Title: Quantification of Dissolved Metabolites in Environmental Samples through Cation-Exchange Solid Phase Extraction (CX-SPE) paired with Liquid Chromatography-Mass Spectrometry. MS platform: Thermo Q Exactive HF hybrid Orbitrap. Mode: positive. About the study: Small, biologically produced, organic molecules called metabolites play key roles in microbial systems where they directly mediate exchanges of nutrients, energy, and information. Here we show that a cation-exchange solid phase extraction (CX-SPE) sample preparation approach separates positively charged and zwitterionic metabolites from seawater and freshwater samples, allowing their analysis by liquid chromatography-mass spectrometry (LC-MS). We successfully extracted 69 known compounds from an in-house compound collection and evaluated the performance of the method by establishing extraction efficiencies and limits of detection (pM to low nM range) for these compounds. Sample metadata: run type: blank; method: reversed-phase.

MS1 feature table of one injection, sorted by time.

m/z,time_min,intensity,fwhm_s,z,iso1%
295.227,8.14,7.7e4,3,-,-
125.038,8.15,1.5e5,263,-,-
284.128,8.15,9.4e4,26,-,-
285.149,8.15,9.6e4,3,-,-
175.112,8.16,1.1e5,4,-,-
101.985,8.16,1.2e5,223,-,-
267.138,8.17,1.7e5,4,1,20
181.090,8.17,1.7e5,35,-,-
199.169,8.18,1.0e5,3,-,-
111.537,8.18,7.5e4,53,-,-
181.159,8.18,7.2e4,3,-,-
222.529,8.18,7.0e4,8,-,-
331.248,8.19,1.1e5,7,-,-
239.164,8.19,1.0e5,3,-,-
315.149,8.19,9.5e4,6,-,-
433.148,8.19,7.6e4,4,-,-
468.185,8.19,6.3e4,5,-,-
191.107,8.19,2.5e5,4,-,-
187.546,8.20,1.3e5,3,-,-
126.990,8.20,7.2e4,112,-,-
273.112,8.21,7.8e4,3,-,-
142.034,8.22,1.5e5,217,-,-
267.207,8.22,7.5e4,15,-,-
257.081,8.22,7.3e4,4,-,-
200.570,8.22,3.5e5,3,2,21
221.084,8.22,2.5e5,3,2,36
297.112,8.23,2.0e5,3,1,19
279.102,8.23,1.6e5,3,1,17
440.153,8.23,1.3e5,2,-,-
183.140,8.23,7.2e4,44,-,-
251.107,8.23,5.9e4,3,-,-
102.092,8.23,2.1e5,18,-,-
201.091,8.23,1.2e5,6,-,-
292.133,8.23,5.8e4,3,-,-
301.144,8.25,6.2e4,9,-,-
323.204,8.25,6.7e4,3,-,-
227.203,8.26,6.4e4,17,-,-
94.547,8.27,8.1e4,34,-,-
155.994,8.28,1.4e5,311,-,-
448.249,8.28,8.1e4,4,-,-
223.112,8.28,7.2e4,3,-,-
319.133,8.29,2.8e5,4,1,22
111.021,8.29,4.0e5,31,-,-
209.096,8.29,1.1e5,3,-,-
223.163,8.29,9.8e4,46,-,-
421.049,8.29,7.7e4,5,-,-
316.155,8.29,6.7e4,6,-,-
220.070,8.29,5.9e4,4,-,-
231.138,8.30,6.1e4,13,-,-
237.091,8.30,3.3e5,3,1,21
371.233,8.30,7.7e4,4,-,-
470.233,8.30,7.6e4,6,-,-
255.102,8.31,3.6e5,3,1,17
102.092,8.32,2.1e5,8,-,-
277.180,8.32,6.7e4,6,-,-
208.568,8.32,6.7e4,3,-,-
188.055,8.32,6.5e4,3,-,-
189.091,8.32,1.5e5,4,-,-
341.244,8.32,7.5e4,8,-,-
261.113,8.33,6.4e4,5,-,-
257.168,8.34,1.2e5,18,-,-
460.195,8.35,8.7e4,11,-,-
350.175,8.36,8.6e4,4,-,-
440.153,8.37,2.5e5,2,1,28
275.164,8.37,2.0e5,6,1,19
423.127,8.37,1.2e5,3,1,26
420.166,8.37,1.1e5,6,1,26
397.090,8.37,8.4e4,6,-,-
392.134,8.38,2.2e5,6,1,27
412.068,8.38,7.3e4,6,-,-
247.097,8.38,6.4e4,5,-,-
180.059,8.39,7.9e4,3,-,-
230.175,8.39,7.1e4,3,-,-
201.570,8.39,6.9e4,3,-,-
286.600,8.39,6.6e4,2,-,-
299.143,8.40,1.4e5,3,1,18
261.092,8.40,1.2e5,3,-,-
221.085,8.40,1.2e5,3,-,-
364.089,8.40,1.1e5,3,-,-
208.558,8.40,1.0e5,3,-,-
192.583,8.40,9.7e4,3,-,-
280.137,8.40,9.4e4,3,-,-
305.117,8.40,1.2e5,3,-,-
302.119,8.40,5.8e4,3,-,-
281.175,8.41,6.0e4,6,-,-
247.133,8.41,1.6e5,4,-,-
179.107,8.41,1.0e5,5,-,-
315.159,8.42,8.7e4,5,-,-
211.169,8.43,1.0e5,9,-,-
252.244,8.43,1.4e5,11,-,-
267.102,8.44,1.3e5,3,-,-
255.105,8.44,7.3e4,3,-,-
109.102,8.44,6.4e4,18,-,-
102.092,8.45,2.1e5,16,-,-
174.602,8.45,6.2e4,5,-,-
129.979,8.45,5.8e4,90,-,-
273.254,8.45,3.3e5,8,-,-
442.202,8.45,6.2e4,5,-,-
314.175,8.46,9.9e4,3,-,-
95.086,8.46,6.1e4,19,-,-
